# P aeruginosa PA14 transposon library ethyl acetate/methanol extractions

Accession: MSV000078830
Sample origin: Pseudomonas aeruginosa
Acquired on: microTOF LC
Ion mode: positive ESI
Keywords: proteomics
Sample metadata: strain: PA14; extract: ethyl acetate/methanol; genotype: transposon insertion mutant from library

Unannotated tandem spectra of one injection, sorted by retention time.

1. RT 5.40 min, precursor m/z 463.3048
111.0409|15 / 142.0581|7 / 156.0776|7 / 184.1617|9 / 199.0790|7 / 236.1388|9 / 287.1119|9 / 377.1922|12 / 415.1098|7 / 463.3008|100

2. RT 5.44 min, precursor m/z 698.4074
85.0287|35 / 153.1296|18 / 169.0455|19 / 199.1692|24 / 211.1258|16 / 263.0469|23 / 315.1032|63 / 333.1150|25 / 409.2900|100 / 503.2552|24

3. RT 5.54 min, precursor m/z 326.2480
113.0447|10 / 129.0311|14 / 159.0717|13 / 172.0826|12 / 174.0374|11 / 184.0744|22 / 185.0837|22 / 189.1163|9 / 198.0937|13 / 326.2461|100

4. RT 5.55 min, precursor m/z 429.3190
184.0752|6 / 202.1032|7 / 259.1221|7 / 311.2993|11 / 351.3288|7 / 368.3520|7 / 405.0549|7 / 415.2267|8 / 423.2006|6 / 429.3162|100

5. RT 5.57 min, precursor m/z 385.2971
135.1178|11 / 145.0517|12 / 153.1184|8 / 155.1402|8 / 228.1561|9 / 248.1292|8 / 311.1283|8 / 324.3227|18 / 356.1480|8 / 385.2938|100

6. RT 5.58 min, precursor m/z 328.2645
129.0528|7 / 159.0664|17 / 160.0603|5 / 172.0792|7 / 184.0739|19 / 185.0797|7 / 203.0956|6 / 227.0983|9 / 326.2458|43 / 328.2635|100

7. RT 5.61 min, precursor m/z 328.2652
159.0661|13 / 172.0768|7 / 184.0730|32 / 185.0790|8 / 203.0918|10 / 227.0979|7 / 246.0747|7 / 253.1104|7 / 326.2467|100 / 328.2613|99

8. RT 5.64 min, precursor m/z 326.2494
159.0679|31 / 161.0128|6 / 172.0773|20 / 173.0734|6 / 184.0752|35 / 185.0795|30 / 186.0916|6 / 221.1016|6 / 271.1151|7 / 326.2460|100

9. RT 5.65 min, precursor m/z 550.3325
153.1267|23 / 171.1313|16 / 211.1293|50 / 221.1149|14 / 305.1191|19 / 331.1475|15 / 357.1859|57 / 407.2739|100 / 409.1710|14 / 451.2377|15

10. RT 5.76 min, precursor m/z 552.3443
71.0510|18 / 153.1263|19 / 181.1645|25 / 199.1666|21 / 211.1319|58 / 315.1437|17 / 357.1831|86 / 409.2931|100 / 443.2676|18 / 548.8582|16

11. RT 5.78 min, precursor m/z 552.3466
171.1363|21 / 199.1688|23 / 211.1263|40 / 268.1671|27 / 274.1497|21 / 357.1889|70 / 385.2167|21 / 409.2889|100 / 412.6975|25 / 425.2521|38

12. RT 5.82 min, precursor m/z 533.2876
83.0811|14 / 97.0575|15 / 135.1155|22 / 153.1299|100 / 163.1455|38 / 171.1316|37 / 181.1569|81 / 199.1709|25 / 531.3865|20 / 533.2811|65

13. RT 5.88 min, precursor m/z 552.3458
153.1231|23 / 171.1384|21 / 199.1692|19 / 211.1311|45 / 239.1623|25 / 263.0360|25 / 357.1857|88 / 385.2286|27 / 409.2882|100 / 550.6276|18

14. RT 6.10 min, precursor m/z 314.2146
146.0580|34 / 147.0622|38 / 159.0700|38 / 162.0502|33 / 175.0589|100 / 188.0781|51 / 190.0730|32 / 296.3259|59 / 311.1877|58 / 312.1888|64

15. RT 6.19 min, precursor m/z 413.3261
81.0676|96 / 95.0834|86 / 161.1346|83 / 315.9702|96 / 410.3703|100 / 411.4815|65

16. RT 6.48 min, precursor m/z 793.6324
81.0160|12 / 165.1072|18 / 178.1191|17 / 206.1465|12 / 221.1747|100 / 222.1784|11 / 250.1773|60 / 251.1744|26 / 266.1797|15 / 406.3274|19

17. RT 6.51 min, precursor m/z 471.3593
86.1016|24 / 142.9405|49 / 205.1865|23 / 251.0546|23 / 307.1159|40 / 363.1707|50 / 467.3295|21 / 468.2807|28 / 469.3361|27 / 471.3606|100

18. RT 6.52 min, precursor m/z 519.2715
175.0055|56 / 231.0049|52 / 233.9886|54 / 251.0457|92 / 284.1277|60 / 286.1620|52 / 295.7183|56 / 311.7578|56 / 363.1636|100 / 485.2737|69

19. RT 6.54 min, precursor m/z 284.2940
105.0652|9 / 111.0811|10 / 146.0634|14 / 175.0604|25 / 186.0526|61 / 200.0746|12 / 214.1104|11 / 228.2328|17 / 243.2434|10 / 284.2939|100

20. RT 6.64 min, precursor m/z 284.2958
102.0914|5 / 175.0630|9 / 183.0676|5 / 184.0751|7 / 186.0555|18 / 189.0750|6 / 226.0967|26 / 242.2407|7 / 282.1573|11 / 284.2943|100

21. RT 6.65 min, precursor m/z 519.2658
81.0734|44 / 251.0406|100 / 267.1662|37 / 307.1049|74 / 308.1112|81 / 363.1650|74 / 364.1646|67 / 392.2018|38 / 462.2181|37 / 477.4012|38

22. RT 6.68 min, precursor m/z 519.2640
197.0694|8 / 307.1105|8 / 308.1134|15 / 326.1112|8 / 363.1652|20 / 364.1725|8 / 411.2097|15 / 455.4593|8 / 504.1713|8 / 519.2565|100

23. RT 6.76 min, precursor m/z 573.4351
246.1053|9 / 272.2364|10 / 286.1732|9 / 293.1158|10 / 353.3150|9 / 405.2604|8 / 431.3696|7 / 531.3495|9 / 556.4854|8 / 573.4303|100

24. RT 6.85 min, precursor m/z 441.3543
170.9653|10 / 185.0973|11 / 295.8287|7 / 356.9911|6 / 380.3948|8 / 399.2700|12 / 403.3027|18 / 422.3755|7 / 423.3061|10 / 441.3526|100

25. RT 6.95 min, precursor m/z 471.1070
116.0531|9 / 118.0459|10 / 123.1130|8 / 128.1421|11 / 172.1136|100 / 172.2008|7 / 173.1221|16 / 300.2409|5 / 329.2154|9 / 471.1126|11

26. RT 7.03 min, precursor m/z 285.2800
133.0510|7 / 146.0592|14 / 147.0632|16 / 174.0564|11 / 175.0631|48 / 186.0512|100 / 188.0694|22 / 189.0788|13 / 201.0893|9 / 202.0862|12

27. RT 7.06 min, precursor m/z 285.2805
146.0637|10 / 147.0650|11 / 172.0670|7 / 174.0497|14 / 175.0639|49 / 186.0545|100 / 187.0598|7 / 188.0673|12 / 200.0728|8 / 202.0889|6

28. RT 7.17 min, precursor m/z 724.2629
333.0396|9 / 359.0393|8 / 415.1136|11 / 433.1222|15 / 667.2012|14 / 668.1946|10 / 683.2328|100 / 684.2326|51 / 685.2343|36 / 686.2327|17

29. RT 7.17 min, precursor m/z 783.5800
301.1367|8 / 393.2971|100 / 394.2969|22 / 413.2641|49 / 414.2670|15

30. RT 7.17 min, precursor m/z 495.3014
108.0788|13 / 158.0586|6 / 165.1645|6 / 189.1689|8 / 270.1856|13 / 301.2798|6 / 376.3589|7 / 455.3373|6 / 495.2959|100
